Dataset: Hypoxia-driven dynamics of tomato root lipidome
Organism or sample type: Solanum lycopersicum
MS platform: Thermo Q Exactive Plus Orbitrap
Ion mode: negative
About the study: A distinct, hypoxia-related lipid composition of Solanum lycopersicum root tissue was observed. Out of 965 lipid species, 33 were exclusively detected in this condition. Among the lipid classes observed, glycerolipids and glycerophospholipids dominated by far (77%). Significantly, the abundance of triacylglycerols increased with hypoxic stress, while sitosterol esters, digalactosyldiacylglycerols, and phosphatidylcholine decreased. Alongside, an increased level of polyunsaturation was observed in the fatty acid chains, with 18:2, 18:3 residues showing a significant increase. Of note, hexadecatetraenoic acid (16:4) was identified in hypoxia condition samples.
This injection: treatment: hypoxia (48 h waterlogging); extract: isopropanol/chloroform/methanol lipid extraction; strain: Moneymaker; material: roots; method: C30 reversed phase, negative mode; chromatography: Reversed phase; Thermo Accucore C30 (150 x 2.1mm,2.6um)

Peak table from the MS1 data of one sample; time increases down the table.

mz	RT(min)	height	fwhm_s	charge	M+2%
422.186	30.58	6.3e4	84	-	-
367.907	30.60	3.2e5	184	-	-
112.980	30.60	2.1e5	60	-	-
198.808	30.60	1.4e5	108	-	-
163.112	30.60	8.1e4	197	-	-
300.919	30.63	1.2e5	205	-	-
439.821	30.63	9.9e4	50	1	-
397.163	30.63	6.9e4	157	-	-
395.998	30.63	6.1e4	159	-	-
460.887	30.66	7.8e4	116	-	-
341.240	30.71	1.6e5	248	-	-
313.971	30.71	8.8e4	137	-	-
113.023	30.74	2.4e5	21	-	-
196.811	30.74	1.1e5	95	-	-
528.875	30.74	9.1e4	128	1	-
325.185	30.74	7.8e4	116	-	-
427.285	30.74	6.0e4	240	-	-
297.925	30.74	5.9e4	126	-	-
112.981	30.76	2.5e5	29	-	-
416.228	30.76	2.2e5	262	1	-
459.887	30.82	1.8e5	196	-	-
179.840	30.85	4.5e5	152	-	-
112.997	30.87	8.1e4	11	-	-
134.046	30.87	7.7e4	116	-	-
158.892	30.87	7.2e4	34	-	-
220.814	30.90	2.5e5	141	-	-
239.129	30.90	9.1e4	647	-	-
361.187	30.95	1.0e5	429	-	-
112.945	30.98	1.9e5	44	-	-
159.029	30.98	5.9e4	445	-	-
194.082	31.01	3.7e5	746	-	-
152.034	31.01	1.6e5	636	-	-
277.821	31.03	1.8e5	147	-	-
165.018	31.03	9.6e4	280	-	-
273.827	31.06	5.8e5	159	-	-
112.980	31.06	2.4e5	27	-	-
112.998	31.06	8.4e4	16	-	-
145.050	31.14	4.3e5	82	-	-
128.034	31.14	8.6e4	1037	-	-
360.193	31.14	7.2e4	191	-	-
222.811	31.17	9.0e4	128	-	-
112.998	31.17	8.2e4	18	-	-
111.007	31.20	7.9e4	78	-	-
158.892	31.20	6.4e4	10	-	-
275.824	31.28	5.3e5	165	-	-
137.034	31.28	7.2e4	26	-	-
257.857	31.30	7.2e4	149	-	-
583.530	31.33	7.2e4	58	-	-
211.846	31.33	6.3e4	113	-	-
100.932	31.36	6.1e5	44	-	-
158.892	31.36	7.1e4	19	-	-
155.070	31.36	6.6e4	374	-	-
112.946	31.38	1.8e5	16	-	-
242.082	31.38	8.8e4	340	-	-
138.019	31.41	4.6e5	78	-	-
112.980	31.41	2.6e5	34	-	-
162.019	31.47	1.7e5	801	-	-
113.024	31.47	1.6e5	34	-	-
232.986	31.55	1.9e5	455	-	-
555.498	31.60	7.0e4	141	-	-
112.998	31.63	8.4e4	24	-	-
179.859	31.63	6.9e4	84	-	-
527.467	31.65	9.4e4	487	-	-
112.981	31.68	2.5e5	39	-	-
112.972	31.68	6.6e4	32	-	-
353.213	31.71	2.5e5	654	-	-
138.018	31.74	4.2e5	6	-	-
112.980	31.76	2.8e5	29	-	-
112.944	31.76	2.0e5	13	-	-
158.892	31.79	7.6e4	15	-	-
112.981	31.82	3.0e5	18	-	-
138.019	31.90	4.0e5	26	-	-
161.045	31.92	6.1e4	91	-	-
483.196	31.98	7.3e4	356	1	-
145.086	32.03	1.7e5	1249	-	-
112.991	32.03	7.1e4	36	-	-
158.892	32.06	6.5e4	11	-	-
112.980	32.09	2.8e5	53	-	-
201.076	32.11	8.6e4	768	-	-
112.980	32.17	2.9e5	13	-	-
112.946	32.17	1.6e5	5	-	-
112.945	32.25	2.1e5	8	-	-
227.982	32.25	1.5e5	581	-	-
129.018	32.33	2.1e5	948	-	-
112.946	32.33	1.9e5	10	-	-
499.436	32.36	7.1e4	367	-	-
113.023	32.46	2.6e5	13	-	-
112.998	32.46	1.1e5	32	-	-
207.836	32.49	1.9e5	435	-	-
183.066	32.60	6.4e4	575	-	-
166.050	32.60	6.0e4	288	-	-
407.169	32.63	2.1e5	487	-	-
139.006	32.65	7.9e4	566	-	-
187.061	32.71	6.1e4	423	-	-
113.023	32.73	2.7e5	32	-	-
158.892	32.79	9.0e4	11	-	-
132.922	32.84	6.3e5	18	-	-
193.035	32.84	6.0e4	126	-	-
112.981	32.87	2.8e5	40	-	-
158.892	32.92	8.7e4	6	-	-
